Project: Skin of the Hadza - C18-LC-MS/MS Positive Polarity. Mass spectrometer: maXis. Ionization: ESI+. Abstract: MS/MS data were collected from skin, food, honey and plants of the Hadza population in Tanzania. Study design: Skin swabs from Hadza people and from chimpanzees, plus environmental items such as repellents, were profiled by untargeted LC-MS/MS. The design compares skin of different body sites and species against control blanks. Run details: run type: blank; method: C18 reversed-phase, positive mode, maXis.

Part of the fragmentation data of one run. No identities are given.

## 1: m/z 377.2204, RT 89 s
strong (over 15%): m/z 84.963	231.092	232.078	249.100	267.112	321.069	377.224
weak (up to 15%): m/z 105.034	115.095	167.079	194.012	210.967	211.053	237.009	250.088	250.100	251.106	268.116	309.019	330.026	337.023	357.107

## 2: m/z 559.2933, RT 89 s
strong (over 15%): m/z 229.067	230.149	267.029	268.041	276.870	285.046	285.082	289.014	303.054	307.024	310.030	321.063	322.062	388.087	413.663	414.163	429.135	431.170	450.187	459.114	519.010	519.363

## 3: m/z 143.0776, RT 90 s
strong (over 15%): m/z 84.961	86.071	91.968	97.994	109.962	111.118	113.962	116.006	118.969	120.062	121.027	125.027	125.094	129.045	129.067	131.976	132.072	134.013	134.074	139.983	141.078	143.079

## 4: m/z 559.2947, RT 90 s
strong (over 15%): m/z 183.037	223.014	229.076	249.113	267.031	285.042	286.044	303.056	304.061	307.042	321.067	322.069	323.071	331.889	343.050	343.986	345.075	359.162	360.912	416.145	431.175	432.172

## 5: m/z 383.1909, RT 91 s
strong (over 15%): m/z 87.026	115.972	116.969	175.113	193.041	205.037	207.020	207.054	209.065	210.071	210.147	227.074	239.179	255.077	268.961	289.080	303.045	318.272	355.194	356.205	367.186	383.186

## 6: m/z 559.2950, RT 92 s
strong (over 15%): m/z 125.130	265.041	267.035	270.941	285.046	287.100	289.031	289.071	303.054	305.052	308.942	309.014	321.062	361.094	388.326	391.093	413.171	413.268	431.175	432.178	459.345	476.847

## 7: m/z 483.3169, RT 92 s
strong (over 15%): m/z 165.001	165.024	167.028	173.008	196.053	209.114	213.061	214.057	223.086	227.074	251.009	268.037	285.042	291.197	303.058	337.190	354.212	355.201	373.120	394.004	481.126	483.313

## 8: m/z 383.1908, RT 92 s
strong (over 15%): m/z 98.961	116.963	162.055	171.026	183.008	207.053	209.068	225.106	227.073	239.184	243.075	255.053	267.030	268.105	280.147	319.217	321.058	337.192	340.119	355.199	381.248	383.186

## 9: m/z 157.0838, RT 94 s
strong (over 15%): m/z 106.991	109.064	111.118	126.951	139.984	145.071	157.083
weak (up to 15%): m/z 78.896	86.035	115.044	129.986	138.139	140.116	154.005

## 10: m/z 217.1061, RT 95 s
strong (over 15%): m/z 104.020	114.025	129.059	131.015	144.110	148.075	151.039	152.030	153.074	159.009	162.080	166.001	175.117	176.971	183.099	184.114	192.998	194.941	196.140	201.048	203.089	217.105

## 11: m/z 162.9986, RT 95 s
strong (over 15%): m/z 97.966	116.965	117.967	123.061	125.985	133.053	134.945	136.946	138.989	139.981	140.984	141.075	143.126	143.997	145.052	151.056	152.083	153.075	154.991	157.007	160.049	161.061

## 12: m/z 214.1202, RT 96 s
strong (over 15%): m/z 95.089	115.113	119.088	131.978	134.961	144.000	148.024	152.038	154.118	165.093	171.998	173.155	174.938	176.994	183.096	184.117	185.106	187.059	190.108	194.994	201.047	211.947

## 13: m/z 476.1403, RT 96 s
strong (over 15%): m/z 135.949	164.983	177.019	229.087	251.067	256.004	261.049	265.118	267.030	285.043	303.060	308.974	309.019	319.038	320.685	321.072	350.098	351.085	362.105	398.068	409.059	429.140

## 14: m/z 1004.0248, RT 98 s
strong (over 15%): m/z 238.930	387.981	389.970	608.647	635.472	645.233	650.348	652.840	662.431	692.641	705.959	730.137	755.269	759.362	773.352	783.871	822.721	833.167	922.946	944.003	944.989	955.113

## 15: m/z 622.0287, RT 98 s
strong (over 15%): m/z 210.955	227.922	267.043	279.048	291.903	303.065	306.035	330.092	331.955	345.065	346.077	348.901	368.354	413.988	452.523	475.120	476.777	525.563	542.030	549.564	602.292	622.034

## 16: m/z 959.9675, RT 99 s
strong (over 15%): m/z 332.948	338.734	379.828	386.819	406.974	423.818	449.908	481.128	647.335	661.780	710.058	744.206	771.390	771.710	794.902	802.972	805.611	809.187	810.375	840.978	897.674	957.969

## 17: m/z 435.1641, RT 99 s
strong (over 15%): m/z 105.034	151.040	223.006	229.088	230.091	232.135	249.101	267.032	267.109	285.043	288.141	290.127	291.018	303.053	305.051	308.031	321.065	321.141	362.100	377.225	431.178	433.264

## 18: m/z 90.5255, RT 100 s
strong (over 15%): m/z 79.018	88.024	89.025

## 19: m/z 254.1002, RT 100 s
strong (over 15%): m/z 85.100	95.064	111.110	137.062	139.054	142.966	144.968	172.097	173.922	192.090	199.113	201.054	207.052	214.135	215.067	215.107	219.050	231.021	232.133	244.185	250.904	254.101

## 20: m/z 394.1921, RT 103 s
strong (over 15%): m/z 105.032	229.086	230.089	285.043	303.052	321.066	321.119
weak (up to 15%): m/z 131.008	149.022	179.056	202.076	205.023	253.136	265.079	266.080	267.034	304.055	321.822	327.176	334.201	347.184	355.198

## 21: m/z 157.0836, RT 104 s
strong (over 15%): m/z 116.004	116.079	125.036	129.093	152.025	157.083
weak (up to 15%): m/z 99.990	133.060	138.954

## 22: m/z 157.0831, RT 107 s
strong (over 15%): m/z 95.975	106.993	110.102	112.070	125.005	128.984	129.020	142.069	143.995	157.083
weak (up to 15%): m/z 110.963	139.080

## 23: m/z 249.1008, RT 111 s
strong (over 15%): m/z 102.972	105.034	114.084	116.965	121.044	124.124	131.017	137.020	139.049	153.029	161.039	161.084	177.069	186.070	207.106	209.007	216.091	217.103	225.098	225.130	233.083	249.101

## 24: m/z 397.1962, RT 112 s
strong (over 15%): m/z 151.036	153.046	169.120	169.151	170.122	209.068	228.979	229.086	230.086	230.106	252.115	256.939	264.118	268.041	282.161	283.027	303.055	307.068	318.137	330.095	358.105	384.674

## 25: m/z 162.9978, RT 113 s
strong (over 15%): m/z 85.098	101.986	113.964	116.995	131.974	132.071	134.052	137.987	138.986	139.982	141.960	141.984	151.065	151.085	154.996	155.992	162.998
weak (up to 15%): m/z 142.057

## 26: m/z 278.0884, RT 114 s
strong (over 15%): m/z 122.011	124.952	132.964	139.111	149.965	167.973	168.003	181.148	184.044	192.073	195.019	215.017	216.091	219.049	225.097	231.095	237.066	245.118	247.168	249.166	255.069	257.067

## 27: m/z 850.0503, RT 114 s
strong (over 15%): m/z 293.914	318.900	338.935	351.427	412.928	434.406	481.887	564.947	616.366	625.203	644.106	672.533	674.003	680.715	691.129	695.972	697.573	709.660	808.003	808.994	810.014	850.051

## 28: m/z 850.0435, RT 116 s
strong (over 15%): m/z 169.120	227.934	295.190	375.107	431.180	441.011	451.952	480.504	481.105	517.085	542.088	560.085	561.328	568.065	623.012	642.093	643.031	659.520	676.069	731.266	741.263	807.999

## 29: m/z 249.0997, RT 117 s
strong (over 15%): m/z 84.958	87.042	109.100	113.963	124.086	139.040	139.977	172.098	177.029	184.124	186.072	191.079	197.031	207.057	216.053	216.090	219.061	222.004	225.095	226.095	231.088	249.100

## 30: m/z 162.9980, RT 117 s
strong (over 15%): m/z 84.959	104.001	111.116	113.964	120.049	121.966	129.070	131.015	131.975	139.836	139.981	140.029	140.982	142.054	142.987	143.998	147.057	149.975	150.043	152.007	152.088	162.998

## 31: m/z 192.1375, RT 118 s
strong (over 15%): m/z 119.048	167.978	192.138
weak (up to 15%): m/z 77.881	100.077	105.977	115.999	116.966	120.054	121.064	121.973	127.951	139.975	146.934	149.965	168.007	168.976	169.972	171.077	173.088	174.010	185.982

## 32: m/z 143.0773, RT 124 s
strong (over 15%): m/z 83.022	83.084	84.959	97.966	97.991	98.958	101.072	111.059	113.966	115.898	116.048	122.919	124.020	125.988	126.054	129.067	131.972	132.069	132.091	132.981	141.076	143.081

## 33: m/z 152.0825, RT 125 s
strong (over 15%): m/z 97.025	97.991	98.996	107.083	112.031	113.963	117.090	131.945	133.094	134.942	134.993	135.105	136.104	139.986	141.073	141.990	143.075
weak (up to 15%): m/z 141.174

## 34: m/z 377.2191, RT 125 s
strong (over 15%): m/z 157.086	164.998	167.076	203.091	210.008	213.198	219.963	221.109	222.023	229.079	231.093	248.892	249.031	249.096	250.102	267.112	273.127	314.095	319.165	319.293	355.050	377.223

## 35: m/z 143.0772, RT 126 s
strong (over 15%): m/z 82.942	83.021	84.962	97.990	99.045	102.015	113.964	118.962	123.076	124.959	125.094	125.988	126.948	129.065	131.973	132.070	133.032	134.018	136.966	139.984	141.079	143.079

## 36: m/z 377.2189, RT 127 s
strong (over 15%): m/z 185.085	192.141	194.999	210.069	210.980	229.092	231.087	232.074	249.102	249.156	264.092	267.027	267.060	267.111	303.056	309.021	329.026	331.041	333.045	339.212	359.353	377.221

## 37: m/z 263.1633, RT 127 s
strong (over 15%): m/z 119.060	121.027	125.129	127.110	139.037	140.041	144.991	153.004	180.071	181.019	194.125	222.041	223.025	228.176	257.044	261.137
weak (up to 15%): m/z 99.977	111.116	145.986	180.944	203.096	207.091

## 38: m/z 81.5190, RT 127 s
strong (over 15%): m/z 79.015

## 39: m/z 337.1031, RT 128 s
strong (over 15%): m/z 152.047	176.989	207.057	209.119	209.985	213.036	225.100	229.088	262.125	279.034	280.154	285.040	290.118	290.142	309.022	309.116	312.038	317.229	319.041	319.222	329.026	337.102

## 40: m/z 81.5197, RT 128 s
strong (over 15%): m/z 79.023

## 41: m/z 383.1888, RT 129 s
strong (over 15%): m/z 116.963	179.019	186.078	207.058	209.908	216.088	218.982	219.027	223.082	225.007	226.085	229.088	252.108	255.068	255.911	258.086	314.110	329.040	337.185	354.195	360.058	381.184

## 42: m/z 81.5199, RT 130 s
strong (over 15%): m/z 79.018	79.628	79.640	79.724
weak (up to 15%): m/z 77.839

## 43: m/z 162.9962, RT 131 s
strong (over 15%): m/z 97.973	97.991	113.964	116.958	119.083	121.971	122.968	125.984	131.973	139.979	140.973	141.075	141.983	143.989	150.059	154.986
weak (up to 15%): m/z 138.986	140.947	141.002	143.077	149.116	152.139

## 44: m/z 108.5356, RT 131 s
strong (over 15%): m/z 77.993	86.008	89.965
weak (up to 15%): m/z 86.043

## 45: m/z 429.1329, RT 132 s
strong (over 15%): m/z 125.134	172.994	204.004	224.983	227.066	229.086	239.984	242.002	255.024	274.021	280.144	285.050	286.283	302.122	308.934	311.007	312.097	319.028	324.132	383.049	409.033	429.127

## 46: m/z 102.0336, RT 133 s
strong (over 15%): m/z 79.019	88.023	97.027	100.030
weak (up to 15%): m/z 79.958	84.958	87.959	91.027

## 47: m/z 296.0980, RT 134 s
strong (over 15%): m/z 121.965	138.944	144.960	151.146	161.096	167.980	168.980	173.010	176.987	185.988	213.004	230.091	231.087	233.229	237.058	237.098	255.065	260.874	266.070	272.901	273.071	285.064

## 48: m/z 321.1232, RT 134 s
strong (over 15%): m/z 74.931	128.024	151.038	168.059	172.093	174.021	184.117	193.027	201.059	219.076	226.013	229.087	231.087	249.104	250.108	255.069	267.034	277.095	279.080	296.105	303.053	304.065

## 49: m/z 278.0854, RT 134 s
strong (over 15%): m/z 115.967	122.014	126.948	149.029	161.038	167.977	170.029	191.057	201.048	204.107	205.122	209.067	213.004	216.088	218.100	220.069	225.093	229.081	237.068	244.182	255.040	255.071

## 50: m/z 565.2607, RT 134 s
strong (over 15%): m/z 190.994	225.998	229.081	267.082	281.350	291.014	308.034	309.024	310.033	321.118	347.138	416.364	419.134	420.144	421.222	433.122	437.143	438.145	440.159	467.092	513.128	565.260

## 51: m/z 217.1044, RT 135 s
strong (over 15%): m/z 95.017	111.116	113.004	123.087	144.095	157.067	157.089	158.075	158.152	162.079	168.064	174.945	176.118	176.934	184.049	190.045	191.115	192.942	193.058	194.941	199.166	217.103

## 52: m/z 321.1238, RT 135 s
strong (over 15%): m/z 133.988	168.080	171.135	177.016	224.903	229.085	230.095	239.150	244.956	249.103	255.050	255.072	260.033	266.067	274.928	277.101	278.085	292.905	298.900	303.059	319.027	319.230

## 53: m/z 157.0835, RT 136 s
strong (over 15%): m/z 103.987	157.084
weak (up to 15%): m/z 133.937	134.998

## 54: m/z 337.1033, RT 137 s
strong (over 15%): m/z 143.023	151.094	190.069	201.079	208.020	235.073	252.102	260.088	263.995	265.040	267.096	276.099	291.105	293.089	297.057	309.030	311.015	319.013	322.071	326.999	335.175	337.103

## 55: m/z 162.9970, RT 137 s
strong (over 15%): m/z 98.988	113.962	114.963	115.963	121.971	123.967	125.996	127.052	128.026	131.022	131.975	136.090	139.014	139.985	141.075	142.059	143.077	154.988	155.987	161.091
weak (up to 15%): m/z 141.863	143.152

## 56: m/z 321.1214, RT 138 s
strong (over 15%): m/z 105.040	115.980	151.042	157.930	165.003	186.924	201.064	213.009	216.012	229.084	231.156	232.097	240.002	242.025	248.109	257.082	267.033	279.020	285.042	286.041	301.016	303.049

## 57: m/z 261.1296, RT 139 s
strong (over 15%): m/z 101.985	121.028	139.039	139.057	171.843	175.120	180.028	183.119	196.055	197.109	202.935	216.956	218.949	221.111	261.129
weak (up to 15%): m/z 151.038	185.089	196.002	203.093	224.000	239.177	249.083

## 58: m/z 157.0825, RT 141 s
strong (over 15%): m/z 99.045	106.990	134.063	157.084
weak (up to 15%): m/z 97.989	98.986	131.062	139.993	145.933	146.068

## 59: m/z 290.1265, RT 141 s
strong (over 15%): m/z 105.037	118.940	133.071	143.994	155.084	161.062	162.005	179.069	186.120	209.032	217.132	221.105	229.079	231.084	239.112	249.099	250.095	257.063	265.074	266.071	267.173	273.130

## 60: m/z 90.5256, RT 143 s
strong (over 15%): m/z 79.017	81.520	82.517	85.903	88.022
weak (up to 15%): m/z 80.519
